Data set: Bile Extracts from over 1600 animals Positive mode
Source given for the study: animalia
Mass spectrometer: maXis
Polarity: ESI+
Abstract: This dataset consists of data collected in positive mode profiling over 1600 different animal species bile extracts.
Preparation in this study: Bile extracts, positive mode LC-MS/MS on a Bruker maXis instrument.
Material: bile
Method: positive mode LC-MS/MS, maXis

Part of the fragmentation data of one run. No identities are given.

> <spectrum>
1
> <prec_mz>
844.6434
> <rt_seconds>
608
ProductMz	RelativeIntensity
135.110	0.05
158.962	0.05
200.955	0.13
226.954	0.22
238.148	0.06
274.122	0.04
336.914	0.05
448.296	0.05
462.291	0.06
472.413	0.07
474.281	0.15
475.300	0.05
476.294	0.79
477.301	0.15
478.229	0.05
478.287	0.09
479.299	0.07
480.197	0.09
480.272	0.35
720.569	0.06
759.641	0.05
773.579	0.12
774.588	0.06
775.573	0.06
775.616	0.05
788.597	0.05
840.757	0.15
841.578	0.05
841.656	0.07
841.722	0.13
841.752	0.16
842.525	0.10
842.617	0.19
842.727	0.09
842.771	0.13
844.644	1.00
$$$$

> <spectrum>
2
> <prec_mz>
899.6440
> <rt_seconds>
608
ProductMz	RelativeIntensity
149.023	0.07
200.952	0.05
209.113	0.10
209.151	1.00
210.153	0.08
221.112	0.05
226.894	0.05
226.949	0.21
255.204	0.04
260.239	0.05
318.180	0.04
333.168	0.04
335.176	0.13
336.932	0.04
353.320	0.04
359.217	0.07
368.343	0.06
369.349	0.13
391.220	0.05
405.260	0.18
406.250	0.07
425.343	0.05
658.550	0.05
703.515	0.06
727.576	0.13
728.582	0.12
729.576	0.04
759.575	0.05
760.576	0.04
760.611	0.04
773.600	0.06
774.595	0.04
830.635	0.05
896.743	0.06
897.654	0.09
899.639	0.13
$$$$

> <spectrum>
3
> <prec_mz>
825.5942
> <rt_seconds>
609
ProductMz	RelativeIntensity
158.963	0.10
201.157	0.07
216.922	0.12
226.950	0.16
335.176	0.08
341.204	0.08
352.913	0.08
359.221	0.09
362.928	0.12
369.352	0.19
377.230	0.08
388.249	0.11
389.269	0.53
390.219	0.09
390.268	0.20
391.248	0.12
419.268	0.07
420.877	0.08
426.284	0.10
446.276	0.07
756.559	0.10
756.599	0.13
757.515	0.14
757.611	1.00
758.603	0.51
759.490	0.07
759.569	0.30
759.613	0.33
760.557	0.10
760.605	0.18
787.599	0.07
797.570	0.08
822.549	0.11
822.615	0.08
822.667	0.07
823.620	0.14
$$$$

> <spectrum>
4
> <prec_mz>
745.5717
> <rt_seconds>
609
ProductMz	RelativeIntensity
200.950	0.03
349.197	0.71
350.200	0.16
363.213	0.05
377.227	1.00
378.233	0.23
379.236	0.04
743.569	0.03
745.572	0.93
$$$$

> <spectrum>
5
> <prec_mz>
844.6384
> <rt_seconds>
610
ProductMz	RelativeIntensity
124.086	0.05
158.967	0.07
200.954	0.10
226.950	0.11
237.138	0.05
238.173	0.08
362.915	0.04
376.211	0.04
377.223	0.05
387.264	0.04
391.181	0.04
465.273	0.05
474.278	0.14
475.311	0.07
476.299	0.46
477.302	0.20
478.235	0.05
478.275	0.19
479.283	0.08
480.273	0.16
759.591	0.05
773.594	0.09
774.564	0.04
774.610	0.05
775.585	0.06
787.624	0.07
840.688	0.04
840.740	0.10
841.585	0.04
841.651	0.07
841.764	0.10
842.428	0.04
842.526	0.07
842.624	0.13
842.741	0.10
844.635	1.00
$$$$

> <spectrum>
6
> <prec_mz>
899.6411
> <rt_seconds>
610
ProductMz	RelativeIntensity
149.022	0.12
158.965	0.08
209.081	0.06
209.152	1.00
210.159	0.13
216.919	0.12
219.104	0.09
220.095	0.07
221.075	0.06
226.949	0.20
227.163	0.07
333.161	0.10
335.186	0.21
359.217	0.08
361.243	0.05
390.271	0.06
405.260	0.31
406.268	0.06
529.307	0.08
531.282	0.11
657.455	0.06
658.523	0.08
703.517	0.14
727.566	0.32
728.525	0.11
728.565	0.17
729.576	0.08
759.609	0.10
760.607	0.10
761.592	0.06
773.586	0.11
774.584	0.10
895.645	0.05
897.661	0.15
897.743	0.06
899.645	0.17
$$$$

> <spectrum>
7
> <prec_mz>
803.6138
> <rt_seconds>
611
ProductMz	RelativeIntensity
158.962	0.06
200.949	0.08
223.124	0.15
226.913	0.07
226.949	0.45
237.107	0.10
251.073	0.07
317.169	0.07
369.229	0.08
369.252	0.09
369.346	0.09
377.227	0.06
387.238	0.07
393.270	0.07
401.255	0.07
405.229	0.10
417.189	0.06
417.252	0.35
418.252	0.11
419.210	0.07
419.268	0.28
420.273	0.32
421.280	0.14
431.242	0.08
432.269	0.30
433.267	0.18
434.255	0.12
434.289	0.30
435.270	0.54
436.273	0.11
437.265	0.10
799.595	0.20
800.621	0.71
801.512	0.10
801.626	0.61
803.614	1.00
$$$$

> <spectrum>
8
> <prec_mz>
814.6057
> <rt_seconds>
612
ProductMz	RelativeIntensity
184.074	0.22
185.079	0.15
200.951	0.36
226.951	0.14
270.958	0.20
270.981	0.29
317.172	0.26
336.921	0.27
359.220	0.16
369.346	0.23
377.189	0.20
377.234	0.36
378.227	0.18
385.222	0.21
399.250	0.18
415.251	0.18
416.237	0.24
417.232	0.18
417.265	0.35
419.284	0.23
432.278	0.27
435.248	0.15
446.232	0.18
446.291	0.72
447.265	0.30
447.294	0.26
448.293	0.85
449.245	0.37
449.285	1.00
450.295	0.23
745.573	0.81
746.480	0.13
746.576	0.53
757.578	0.14
785.636	0.15
812.594	0.47
$$$$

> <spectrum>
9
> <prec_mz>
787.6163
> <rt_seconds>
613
ProductMz	RelativeIntensity
386.228	0.04
418.255	0.09
419.273	1.00
420.276	0.41
421.271	0.12
785.601	0.10
787.620	0.91
$$$$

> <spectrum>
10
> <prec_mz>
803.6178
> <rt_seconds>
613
ProductMz	RelativeIntensity
135.003	0.05
200.948	0.08
226.948	0.41
237.100	0.17
294.932	0.07
317.191	0.09
335.174	0.05
349.193	0.06
369.194	0.06
377.230	0.05
417.258	0.39
418.251	0.06
419.150	0.05
419.271	0.27
420.276	0.22
432.271	0.82
433.273	0.40
434.224	0.06
434.291	0.20
435.266	0.64
436.273	0.15
437.248	0.09
437.289	0.06
563.432	0.14
664.474	0.05
687.536	0.06
786.554	0.05
786.620	0.05
799.602	0.25
800.508	0.14
800.615	0.89
801.430	0.07
801.483	0.11
801.616	1.00
801.752	0.05
803.612	0.91
$$$$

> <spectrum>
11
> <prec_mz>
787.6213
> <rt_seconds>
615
ProductMz	RelativeIntensity
386.224	0.04
418.254	0.09
419.171	0.04
419.274	1.00
420.275	0.45
421.272	0.11
785.602	0.09
787.618	0.92
$$$$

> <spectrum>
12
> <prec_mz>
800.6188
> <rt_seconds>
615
ProductMz	RelativeIntensity
158.963	0.04
175.148	0.03
221.121	0.03
223.117	0.03
226.940	0.08
294.941	0.03
317.185	0.03
361.156	0.03
369.241	0.04
369.340	0.04
387.250	0.03
389.258	0.03
403.244	0.04
404.242	0.03
417.256	0.14
418.277	0.04
419.279	0.23
420.275	0.13
430.242	0.03
430.265	0.04
431.217	0.05
432.187	0.08
432.268	0.54
433.273	0.16
434.286	0.10
435.271	0.23
436.210	0.04
436.268	0.07
731.501	0.02
731.575	0.03
745.571	0.03
771.556	0.03
797.619	0.03
798.542	0.03
798.598	0.06
800.616	1.00
$$$$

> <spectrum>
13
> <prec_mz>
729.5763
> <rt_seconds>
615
ProductMz	RelativeIntensity
158.968	0.06
159.110	0.05
175.148	0.07
184.047	0.05
184.070	0.26
201.161	0.07
226.953	0.10
227.171	0.05
331.263	0.08
334.197	0.06
343.221	0.14
349.196	0.22
349.226	0.10
351.259	0.06
359.211	0.14
360.208	0.06
361.228	1.00
362.231	0.39
363.200	0.29
363.250	0.31
364.248	0.10
364.293	0.05
365.228	0.07
369.320	0.07
381.316	0.05
383.323	0.06
391.963	0.06
685.368	0.10
685.443	0.26
686.442	0.26
687.424	0.06
726.526	0.07
727.479	0.08
727.565	0.25
727.658	0.09
729.580	0.51
$$$$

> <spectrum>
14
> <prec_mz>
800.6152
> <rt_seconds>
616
ProductMz	RelativeIntensity
158.961	0.03
190.082	0.04
226.951	0.15
401.246	0.03
403.246	0.06
417.221	0.03
417.265	0.10
418.264	0.04
419.202	0.04
419.274	0.18
420.232	0.05
420.271	0.15
431.216	0.03
431.259	0.03
432.271	0.88
433.276	0.17
434.274	0.09
435.211	0.03
435.268	0.19
436.273	0.06
757.597	0.04
798.618	0.06
800.618	1.00
$$$$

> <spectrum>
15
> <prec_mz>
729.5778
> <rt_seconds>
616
ProductMz	RelativeIntensity
133.101	0.06
145.096	0.06
146.976	0.05
147.115	0.10
161.137	0.05
184.077	0.29
226.946	0.08
287.260	0.07
343.215	0.23
344.230	0.09
349.203	0.15
350.203	0.09
351.249	0.06
357.227	0.05
359.217	0.12
360.214	0.13
361.154	0.09
361.232	1.00
362.231	0.17
363.207	0.20
363.244	0.17
363.294	0.05
364.259	0.08
378.224	0.05
383.317	0.05
383.385	0.05
449.379	0.05
685.434	0.32
686.439	0.35
687.348	0.07
687.405	0.06
687.463	0.06
709.537	0.05
727.542	0.27
727.618	0.07
729.576	0.62
$$$$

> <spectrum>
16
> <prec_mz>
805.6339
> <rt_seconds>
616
ProductMz	RelativeIntensity
158.955	0.05
173.133	0.04
184.078	0.05
200.949	0.08
223.129	0.05
226.952	0.14
228.954	0.04
235.128	0.10
237.102	0.10
243.206	0.04
361.199	0.06
369.332	0.07
377.244	0.05
403.235	0.07
408.242	0.05
417.257	0.43
418.263	0.14
419.270	0.08
432.277	0.15
433.237	0.09
433.271	0.24
434.241	0.08
434.277	0.20
435.270	0.42
436.278	0.17
437.267	0.05
563.448	0.04
592.486	0.05
741.539	0.04
745.554	0.06
746.539	0.04
773.596	0.07
785.650	0.04
801.620	0.34
802.618	0.41
803.619	1.00
$$$$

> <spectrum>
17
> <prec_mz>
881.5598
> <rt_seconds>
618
ProductMz	RelativeIntensity
134.995	0.05
135.121	0.04
142.125	0.04
158.964	0.05
200.953	0.15
203.042	0.05
208.118	0.04
226.949	0.10
257.230	0.04
262.264	0.04
268.930	0.04
270.981	0.09
336.926	0.07
369.336	0.09
377.176	0.08
377.228	0.41
378.225	0.11
404.925	0.04
510.299	0.04
511.308	0.06
743.521	0.04
744.583	0.06
745.370	0.04
745.409	0.08
745.576	1.00
745.749	0.04
746.410	0.06
746.497	0.13
746.579	0.37
747.575	0.11
748.547	0.06
748.586	0.04
757.605	0.06
817.639	0.05
878.661	0.10
879.654	0.11
$$$$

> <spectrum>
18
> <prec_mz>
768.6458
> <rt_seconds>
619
ProductMz	RelativeIntensity
147.112	0.05
158.965	0.11
161.133	0.06
175.143	0.04
184.069	0.07
215.179	0.04
226.952	0.59
294.937	0.05
330.204	0.08
361.275	0.04
362.929	0.09
369.309	0.03
369.359	0.09
370.234	0.04
370.335	0.06
370.355	0.06
371.232	0.04
371.261	0.06
377.222	0.04
387.251	0.06
389.262	1.00
390.265	0.17
391.205	0.04
391.252	0.06
402.255	0.08
403.178	0.05
403.251	0.14
405.258	0.11
419.276	0.06
698.529	0.05
699.508	0.04
699.550	0.04
$$$$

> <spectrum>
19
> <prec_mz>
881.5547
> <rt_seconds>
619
ProductMz	RelativeIntensity
132.056	0.04
132.100	0.04
200.931	0.07
200.953	0.08
226.950	0.08
270.963	0.05
279.115	0.04
336.189	0.04
336.923	0.06
343.225	0.04
369.361	0.04
370.357	0.05
377.175	0.09
377.224	0.40
378.171	0.04
378.236	0.06
379.238	0.07
404.911	0.05
406.948	0.05
442.248	0.05
510.305	0.04
727.529	0.05
741.482	0.05
745.581	1.00
746.580	0.38
747.582	0.20
757.530	0.05
757.596	0.06
814.672	0.04
816.637	0.05
817.654	0.05
847.621	0.04
877.631	0.05
878.628	0.04
879.630	0.04
879.705	0.04
$$$$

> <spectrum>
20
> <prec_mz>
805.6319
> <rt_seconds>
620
ProductMz	RelativeIntensity
121.104	0.06
147.058	0.05
149.135	0.09
158.958	0.06
200.954	0.14
226.949	0.29
237.115	0.13
255.209	0.08
369.306	0.07
369.335	0.07
377.228	0.07
402.254	0.07
417.222	0.08
417.262	0.33
418.261	0.08
419.278	0.12
420.267	0.09
421.276	0.07
432.258	0.31
433.276	0.33
434.231	0.13
434.288	0.29
435.277	0.41
436.264	0.07
436.291	0.10
437.256	0.10
563.410	0.07
745.577	0.12
746.606	0.07
801.556	0.17
801.617	0.38
801.698	0.08
802.634	0.55
803.490	0.08
803.618	1.00
805.637	0.31
$$$$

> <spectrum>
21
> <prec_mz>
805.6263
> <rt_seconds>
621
ProductMz	RelativeIntensity
158.964	0.06
195.080	0.06
195.097	0.10
200.953	0.07
223.136	0.06
226.950	0.23
237.103	0.12
239.164	0.08
317.161	0.06
317.186	0.07
336.940	0.06
349.194	0.06
369.351	0.10
377.223	0.12
403.252	0.09
404.243	0.06
417.262	0.36
418.265	0.09
419.277	0.13
420.270	0.12
432.268	0.29
433.227	0.07
433.277	0.37
434.287	0.38
435.203	0.07
435.274	0.74
436.276	0.15
564.451	0.08
672.579	0.10
745.541	0.07
745.590	0.08
746.536	0.07
801.617	0.59
802.630	0.65
803.614	1.00
805.629	0.20
$$$$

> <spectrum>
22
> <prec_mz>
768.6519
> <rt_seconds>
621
ProductMz	RelativeIntensity
135.115	0.04
158.968	0.07
175.139	0.04
226.950	0.56
319.189	0.03
330.196	0.08
331.200	0.06
362.894	0.04
362.938	0.05
369.350	0.15
370.252	0.05
370.359	0.04
371.256	0.07
377.222	0.08
387.232	0.04
388.226	0.03
389.264	1.00
390.260	0.11
391.245	0.05
402.255	0.14
403.250	0.14
405.262	0.07
419.252	0.04
430.917	0.08
698.547	0.09
699.545	0.04
$$$$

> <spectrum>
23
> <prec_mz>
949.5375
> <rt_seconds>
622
ProductMz	RelativeIntensity
158.964	0.66
200.951	0.10
216.925	0.07
218.914	0.06
225.114	0.05
226.952	1.00
228.097	0.05
268.943	0.05
336.931	0.14
343.231	0.04
351.233	0.05
367.330	0.06
369.225	0.05
377.169	0.05
377.230	0.22
378.235	0.05
380.925	0.05
383.213	0.05
389.257	0.05
404.859	0.06
404.898	0.05
472.906	0.05
474.947	0.07
577.323	0.05
582.332	0.05
607.217	0.05
609.782	0.05
707.408	0.04
745.446	0.05
745.502	0.17
745.574	0.63
746.393	0.04
746.578	0.16
747.592	0.15
883.758	0.09
884.776	0.04
$$$$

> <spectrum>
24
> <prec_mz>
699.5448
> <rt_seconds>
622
ProductMz	RelativeIntensity
158.964	0.22
184.069	0.03
226.950	0.51
294.892	0.03
294.941	0.03
316.183	0.05
316.210	0.05
317.173	0.20
318.169	0.04
330.091	0.06
330.203	1.00
331.190	0.62
332.195	0.06
362.922	0.05
369.340	0.04
419.294	0.03
427.000	0.04
699.539	0.44
$$$$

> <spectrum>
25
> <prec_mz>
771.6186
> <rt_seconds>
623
ProductMz	RelativeIntensity
158.963	0.05
215.175	0.03
226.948	0.37
359.215	0.03
362.920	0.06
369.343	0.03
370.241	0.04
373.225	0.03
377.227	0.05
387.242	0.12
388.252	0.04
389.157	0.05
389.262	1.00
390.267	0.27
391.249	0.16
402.217	0.03
402.266	0.07
403.243	0.21
404.244	0.05
405.260	0.29
406.251	0.06
407.243	0.15
430.914	0.04
768.606	0.05
769.521	0.03
769.591	0.12
771.621	0.82
$$$$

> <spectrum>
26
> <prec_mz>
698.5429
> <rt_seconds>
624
ProductMz	RelativeIntensity
158.956	0.06
226.949	0.23
317.173	0.12
318.199	0.12
330.201	1.00
331.184	0.38
332.182	0.06
362.928	0.03
369.345	0.04
371.359	0.03
698.549	0.33
$$$$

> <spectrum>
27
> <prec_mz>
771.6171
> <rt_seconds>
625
ProductMz	RelativeIntensity
158.964	0.07
184.069	0.03
226.951	0.50
227.956	0.03
294.941	0.04
341.211	0.04
362.923	0.09
369.351	0.03
370.231	0.04
377.229	0.09
387.242	0.11
389.264	1.00
390.271	0.25
391.242	0.28
401.203	0.03
402.221	0.03
402.264	0.09
403.244	0.25
404.245	0.05
405.257	0.21
406.258	0.09
407.195	0.04
407.239	0.13
419.274	0.04
430.912	0.04
768.586	0.04
769.514	0.04
769.562	0.09
769.604	0.11
771.620	0.80
$$$$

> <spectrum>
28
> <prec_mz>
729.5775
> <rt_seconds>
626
ProductMz	RelativeIntensity
95.082	0.04
109.104	0.04
111.115	0.05
145.100	0.03
147.114	0.06
159.114	0.04
184.074	0.16
185.075	0.03
226.940	0.03
226.962	0.06
229.185	0.03
330.197	0.03
343.224	0.98
344.219	0.19
345.233	0.06
348.199	0.04
349.159	0.04
349.255	0.04
359.206	0.04
360.217	0.04
361.233	0.91
362.239	0.19
363.230	0.17
367.337	0.04
369.354	0.08
383.334	0.04
685.380	0.05
685.452	0.15
686.453	0.13
687.437	0.04
711.524	0.11
711.581	0.29
712.539	0.06
712.589	0.13
727.570	0.08
729.580	1.00
$$$$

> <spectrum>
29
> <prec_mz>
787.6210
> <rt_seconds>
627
ProductMz	RelativeIntensity
419.276	1.00
420.278	0.29
421.274	0.04
787.621	0.75
$$$$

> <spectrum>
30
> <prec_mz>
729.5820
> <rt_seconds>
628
ProductMz	RelativeIntensity
135.114	0.05
147.114	0.04
161.131	0.03
184.072	0.17
226.953	0.05
330.199	0.03
343.223	0.92
344.225	0.21
348.221	0.04
349.199	0.11
359.236	0.03
361.233	0.45
362.198	0.06
362.237	0.10
362.273	0.03
363.216	0.05
363.245	0.06
370.358	0.03
383.368	0.03
685.435	0.13
686.423	0.08
687.426	0.03
711.566	0.32
712.572	0.16
713.519	0.06
713.555	0.04
727.567	0.07
727.659	0.05
729.578	1.00
$$$$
